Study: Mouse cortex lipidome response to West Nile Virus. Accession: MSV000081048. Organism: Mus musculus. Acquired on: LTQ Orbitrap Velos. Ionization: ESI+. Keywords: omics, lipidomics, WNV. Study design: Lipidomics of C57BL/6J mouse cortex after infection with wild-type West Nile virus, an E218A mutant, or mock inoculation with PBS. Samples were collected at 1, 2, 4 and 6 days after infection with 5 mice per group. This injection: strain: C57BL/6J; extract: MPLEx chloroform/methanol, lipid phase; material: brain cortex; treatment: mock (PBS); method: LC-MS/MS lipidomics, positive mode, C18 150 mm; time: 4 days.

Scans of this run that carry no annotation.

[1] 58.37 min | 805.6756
strong (>30%): 805.667 183.997
medium (5-30%): 787.740 393.334 392.277
weak (<5%): 413.271

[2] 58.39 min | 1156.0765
strong (>30%): 1138.359 590.588 589.743 588.837
medium (5-30%): 1123.746 1120.035 1070.752 971.575 864.733 827.603 635.609 545.287 489.295 446.939

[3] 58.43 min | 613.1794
strong (>30%): 403.983 358.068 357.067 356.070 355.070 300.062 288.007 287.007 286.009 285.009 223.081 222.085 221.084 149.045

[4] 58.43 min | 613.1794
strong (>30%): 595.644
medium (5-30%): 594.592 569.033
weak (<5%): 578.032 361.389 235.240

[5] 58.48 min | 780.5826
strong (>30%): 762.626 618.596 600.562 393.278 392.251 391.353 390.207
medium (5-30%): 639.552 602.640 394.284 389.277 388.273 387.327

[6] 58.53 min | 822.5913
strong (>30%): 184.073
medium (5-30%): 681.581 341.305 95.085

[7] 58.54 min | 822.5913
strong (>30%): 681.653
medium (5-30%): 804.644 763.535 184.056
weak (<5%): 779.645

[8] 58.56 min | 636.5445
strong (>30%): 619.523 314.232
medium (5-30%): 618.552 601.481 363.305 362.284 315.212 313.208 288.311

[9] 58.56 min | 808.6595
strong (>30%): 646.683 628.636
medium (5-30%): 790.777 630.715 627.644 616.708 264.206

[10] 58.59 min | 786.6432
strong (>30%): 727.510 294.241
medium (5-30%): 743.497 448.241 296.127 184.127
weak (<5%): 688.640 292.324

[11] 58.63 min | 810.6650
strong (>30%): 751.560
medium (5-30%): 627.579 184.036

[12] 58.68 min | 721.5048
strong (>30%): 580.576
medium (5-30%): 703.584 579.673 183.976
weak (<5%): 623.632

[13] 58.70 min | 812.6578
strong (>30%): 207.998 184.073
medium (5-30%): 605.548 185.077 125.000 120.966 110.021
weak (<5%): 146.982 95.086

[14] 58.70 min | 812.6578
strong (>30%): 794.798 753.729 752.740 725.637 714.532 605.733 366.362
medium (5-30%): 728.396 715.321 671.659 498.523 372.397 207.982 184.043

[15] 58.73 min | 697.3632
strong (>30%): 680.218 323.260
medium (5-30%): 339.992 305.284

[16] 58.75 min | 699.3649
strong (>30%): 682.200 323.315
medium (5-30%): 342.002 341.016 339.956 325.298 324.272 307.315 306.373 305.266
weak (<5%): 680.929

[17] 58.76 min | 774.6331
strong (>30%): 731.677 184.054
medium (5-30%): 756.708 732.649 715.584 676.573 633.747 626.723 607.795 593.716 522.346 509.135 185.105
weak (<5%): 538.130

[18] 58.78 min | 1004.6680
strong (>30%): 986.791 948.597 786.583 568.371 550.369
medium (5-30%): 836.593 834.551 820.564 696.376 640.403 439.382 427.162 384.245 219.119

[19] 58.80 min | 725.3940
strong (>30%): 627.615 341.375
medium (5-30%): 706.801 679.494 671.679 626.541 605.585 603.568 591.661 561.689 496.572 425.435 393.370 373.257

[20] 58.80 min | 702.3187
strong (>30%): 702.320 339.289 313.273
medium (5-30%): 390.275 364.258 311.258 266.282
weak (<5%): 135.116

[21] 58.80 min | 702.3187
strong (>30%): 702.325
medium (5-30%): 684.509 390.233 364.236 339.223
weak (<5%): 392.360 313.312

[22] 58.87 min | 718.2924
strong (>30%): 699.607 378.304
medium (5-30%): 694.616 659.609 654.788 645.695 630.870 512.350 392.420 379.297 365.352 364.389 321.161 265.292

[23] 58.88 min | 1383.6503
strong (>30%): 1366.811 1365.879 1365.080 1324.164 1297.230 1255.390 1251.310 1243.390 1242.002 1138.806 1080.128 817.540 765.278 572.323

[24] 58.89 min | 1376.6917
strong (>30%): 1359.173 1357.799 1316.967 1276.052 1264.966 1253.929 1110.682 1092.821 1091.937 991.757 798.603 770.651 737.596 727.091

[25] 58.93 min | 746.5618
strong (>30%): 605.585 184.024
medium (5-30%): 649.570
weak (<5%): 648.565

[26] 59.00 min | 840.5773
strong (>30%): 655.556 184.010
medium (5-30%): 781.682 753.544 742.692 633.687 556.299
weak (<5%): 660.680 207.988

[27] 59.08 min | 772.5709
strong (>30%): 713.627 674.661
medium (5-30%): 755.885 729.443 712.623 645.659 632.428 631.727 582.537 521.528 506.497 503.205 474.389 184.079

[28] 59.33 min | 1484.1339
strong (>30%): 780.590 392.288
medium (5-30%): 1030.935 954.902 762.842 704.595 639.586 389.321
weak (<5%): 563.627

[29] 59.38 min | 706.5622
strong (>30%): 394.284 393.322 392.297
medium (5-30%): 688.609 315.265 314.264 313.271

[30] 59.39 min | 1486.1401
strong (>30%): 782.604 781.638 780.681 392.313
medium (5-30%): 1032.958 1031.878 956.906 706.649 705.587 704.576 640.681 393.312 390.329 389.379

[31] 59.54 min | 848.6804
strong (>30%): 184.073
medium (5-30%): 167.979
weak (<5%): 125.000

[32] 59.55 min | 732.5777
strong (>30%): 369.327 368.324 184.073
medium (5-30%): 367.320 365.265 341.296 340.293 339.289 267.288 95.085
weak (<5%): 366.266 364.262 266.284 109.101

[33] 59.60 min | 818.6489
strong (>30%): 184.073
medium (5-30%): 818.648 186.077 185.077

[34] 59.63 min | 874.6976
strong (>30%): 831.394 815.469 814.531 787.539 689.677
medium (5-30%): 865.086 856.750 856.007 812.281 799.621 777.005 564.408 533.441 410.810

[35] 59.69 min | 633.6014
strong (>30%): 615.497 349.308 293.256 267.296
medium (5-30%): 573.678 561.711 559.354 436.384 357.436 265.210 219.155 175.203 163.047 137.091

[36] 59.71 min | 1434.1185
strong (>30%): 981.020 730.618 704.609 589.628 392.308
medium (5-30%): 1416.054 954.947 805.508 782.489 712.607 651.472 563.571 364.299 294.196

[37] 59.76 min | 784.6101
strong (>30%): 184.073
medium (5-30%): 643.593 601.515 579.535 207.998 185.077 146.981
weak (<5%): 359.314

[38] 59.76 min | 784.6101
strong (>30%): 725.603 686.666 643.630 622.682 604.674
medium (5-30%): 664.628 661.700 642.587 620.591 603.779 601.345 477.259 356.340 184.046

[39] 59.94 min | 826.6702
strong (>30%): 685.610 184.073
medium (5-30%): 783.529 185.077 164.008 120.966
weak (<5%): 685.503 487.221 335.330 95.086

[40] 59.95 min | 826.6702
strong (>30%): 783.684 685.659
medium (5-30%): 826.664 684.795 683.606

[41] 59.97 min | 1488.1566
strong (>30%): 758.652 757.567 756.619 732.677 731.555 730.631 390.351
medium (5-30%): 1008.965 980.949 615.870 393.363 392.365 391.278 367.369

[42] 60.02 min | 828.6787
strong (>30%): 810.695 785.552 687.591
medium (5-30%): 769.541 705.644 686.706 685.623 184.046

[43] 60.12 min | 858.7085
strong (>30%): 602.586 264.268 207.998
medium (5-30%): 673.518 651.531 620.597 604.602 590.588 359.184 282.279 252.269 184.074 120.965
weak (<5%): 639.509

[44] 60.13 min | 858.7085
strong (>30%): 782.628
medium (5-30%): 800.631 771.448 673.679 638.796 620.571
weak (<5%): 824.879

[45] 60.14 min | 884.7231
strong (>30%): 264.268
medium (5-30%): 628.596 282.280 252.268 184.073

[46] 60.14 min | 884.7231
strong (>30%): 808.776
medium (5-30%): 884.731 826.810 646.642
weak (<5%): 664.741

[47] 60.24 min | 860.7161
strong (>30%): 784.726
medium (5-30%): 823.875 802.477 801.505 785.581 783.687 772.465 757.892 748.626 675.648 674.555 653.691 522.395 504.493

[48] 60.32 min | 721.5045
strong (>30%): 704.761 703.619 702.522 675.533 648.684 647.479 623.597 602.765 580.766 537.651 496.245 309.114 183.998
medium (5-30%): 711.720

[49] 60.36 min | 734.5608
strong (>30%): 593.600 184.004
medium (5-30%): 592.630 591.607

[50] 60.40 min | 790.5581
strong (>30%): 775.945 761.810 693.507 651.408 650.489 629.836 612.765 606.502 537.529 525.347 507.392 269.289 183.978
medium (5-30%): 510.418

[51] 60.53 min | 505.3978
strong (>30%): 487.687 469.575
medium (5-30%): 499.870 496.962 445.466 433.415 407.405 403.384 240.023

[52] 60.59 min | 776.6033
strong (>30%): 635.623 392.283
medium (5-30%): 758.673 634.629 633.687 385.264

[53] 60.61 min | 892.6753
strong (>30%): 184.031
medium (5-30%): 833.695 832.694 709.644 606.479
weak (<5%): 805.594

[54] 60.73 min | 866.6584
strong (>30%): 183.959
medium (5-30%): 807.538
weak (<5%): 580.429

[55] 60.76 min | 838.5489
strong (>30%): 779.625 653.579
medium (5-30%): 778.974 655.671 652.549

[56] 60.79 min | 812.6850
strong (>30%): 207.998 184.073
medium (5-30%): 744.382 605.548 511.753 263.258 226.098 120.966 112.927
weak (<5%): 362.263 271.834 127.848

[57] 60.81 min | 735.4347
strong (>30%): 719.473 380.358 379.376 362.337
medium (5-30%): 718.820 361.383 323.012 321.973 183.996
weak (<5%): 701.584

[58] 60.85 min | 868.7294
strong (>30%): 810.608 792.726
medium (5-30%): 648.711 630.659 184.013

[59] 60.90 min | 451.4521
strong (>30%): 397.393
medium (5-30%): 377.339
weak (<5%): 359.355

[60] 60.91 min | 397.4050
strong (>30%): 377.438 341.281 327.335 313.250 299.230 285.234 271.262 257.180 243.181 229.230 215.115 201.156
medium (5-30%): 265.214 223.182

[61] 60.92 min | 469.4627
strong (>30%): 451.456
medium (5-30%): 387.399 379.278
weak (<5%): 409.242 163.088

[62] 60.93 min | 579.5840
strong (>30%): 309.351 295.290
medium (5-30%): 562.819 561.661 549.345 507.462 455.406 450.490 340.018 328.369 310.332 285.256 240.252
weak (<5%): 282.241

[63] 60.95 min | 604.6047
strong (>30%): 586.628 264.226
medium (5-30%): 587.696 574.653 282.264 266.254

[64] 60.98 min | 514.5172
strong (>30%): 514.513 496.263
medium (5-30%): 497.470 457.545 426.280 412.287 406.162 345.285 308.259 289.983
weak (<5%): 152.121

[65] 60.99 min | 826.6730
strong (>30%): 826.664 184.073
medium (5-30%): 124.999

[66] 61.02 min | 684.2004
strong (>30%): 359.028 355.070 341.017 225.043 221.084 149.045
medium (5-30%): 429.088 418.995 400.984 299.061 285.009 281.051 239.095 223.063

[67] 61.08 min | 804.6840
strong (>30%): 761.541 414.276 184.068
medium (5-30%): 786.445 745.598 681.522 663.514 642.836 624.876 605.561 569.386 513.690 493.382 447.463

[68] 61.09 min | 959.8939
strong (>30%): 943.037 941.843 914.996 912.276 899.996 824.718 819.867 785.931 724.721 603.658 371.091 358.102
medium (5-30%): 876.304 321.153

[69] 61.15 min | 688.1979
strong (>30%): 363.024 362.026 361.025 360.029 359.034 357.067 343.015 225.043 223.080 221.084 149.045
medium (5-30%): 431.087 342.017 227.039

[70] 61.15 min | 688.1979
strong (>30%): 669.410 632.626 487.543 449.450 433.007 431.124 365.421
medium (5-30%): 628.769 599.799 416.155 355.079 295.889

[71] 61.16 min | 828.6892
strong (>30%): 184.073
medium (5-30%): 185.077

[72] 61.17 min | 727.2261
strong (>30%): 708.689 683.867 681.613 628.656 586.845 583.555 565.416 549.549 546.811 295.118
medium (5-30%): 629.477 612.017 442.065 339.257

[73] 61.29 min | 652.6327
strong (>30%): 652.634 342.342 341.258
medium (5-30%): 635.723 634.686 369.209 368.340 343.365 268.243 198.113 197.153 173.163 171.124 159.173

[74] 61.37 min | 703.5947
strong (>30%): 686.606 685.654 669.221 364.215
medium (5-30%): 684.639 657.850 651.936 647.539 573.362 512.508 448.240 419.428 363.275 187.034

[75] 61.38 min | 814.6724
strong (>30%): 797.745 796.556 772.574 771.425 754.833 692.596 674.589
medium (5-30%): 782.815 768.805 716.530 673.640 629.500 395.173 348.180

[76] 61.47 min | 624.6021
strong (>30%): 435.123 349.118 285.189 284.240
medium (5-30%): 358.399

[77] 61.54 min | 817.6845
strong (>30%): 183.992
medium (5-30%): 799.853 774.570 719.661 632.704 185.004

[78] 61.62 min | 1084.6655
strong (>30%): 1067.561
medium (5-30%): 1068.492 1011.568

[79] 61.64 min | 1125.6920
strong (>30%): 1067.632 1011.633 955.499 899.429
medium (5-30%): 1107.927 843.470
weak (<5%): 1012.714

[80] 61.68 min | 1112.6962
strong (>30%): 899.454 843.391 787.330
medium (5-30%): 955.517 731.266 675.204

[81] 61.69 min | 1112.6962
strong (>30%): 1067.622 1011.563 955.576
medium (5-30%): 899.527
weak (<5%): 1012.476

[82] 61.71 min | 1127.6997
strong (>30%): 1069.627 1013.640 1012.509 957.599 956.749
medium (5-30%): 1109.962 1108.732 1068.803 1067.748 901.565 900.658 844.375 669.626 489.514

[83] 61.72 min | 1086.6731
strong (>30%): 1069.585 1013.630
medium (5-30%): 1012.637 998.895

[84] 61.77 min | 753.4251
strong (>30%): 736.526 735.603 711.624 710.473 695.608 694.602 655.551 571.668 393.418
medium (5-30%): 656.816 654.510 577.518 390.325 389.104

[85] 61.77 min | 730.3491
strong (>30%): 339.289
medium (5-30%): 730.350 392.291 367.320 294.315
weak (<5%): 184.073 95.085

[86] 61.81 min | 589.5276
strong (>30%): 589.523
medium (5-30%): 571.550 267.337 266.241
weak (<5%): 573.530 572.554 506.854 460.407 340.307 309.168 305.118 264.284 209.012

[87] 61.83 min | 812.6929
strong (>30%): 207.998 184.073
medium (5-30%): 632.631 627.529 605.551 120.966
weak (<5%): 110.021

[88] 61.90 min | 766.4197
strong (>30%): 625.519 586.588
medium (5-30%): 749.538 748.643 723.611 668.545 651.549 624.891 604.662 264.170
weak (<5%): 616.657 581.420

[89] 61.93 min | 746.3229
strong (>30%): 605.561 184.005
medium (5-30%): 728.748 727.774 703.617 685.700 648.599 647.510 604.616
weak (<5%): 606.191

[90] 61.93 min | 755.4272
strong (>30%): 737.557 736.544 712.667 711.628 697.540 696.694 695.566 614.522 613.837 392.292
medium (5-30%): 670.650 573.497 385.216 365.352

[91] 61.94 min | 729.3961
strong (>30%): 712.429 711.712 711.012 354.359 353.343 352.345 351.384 184.027
medium (5-30%): 391.189 390.299 342.985 341.968 303.157 237.151
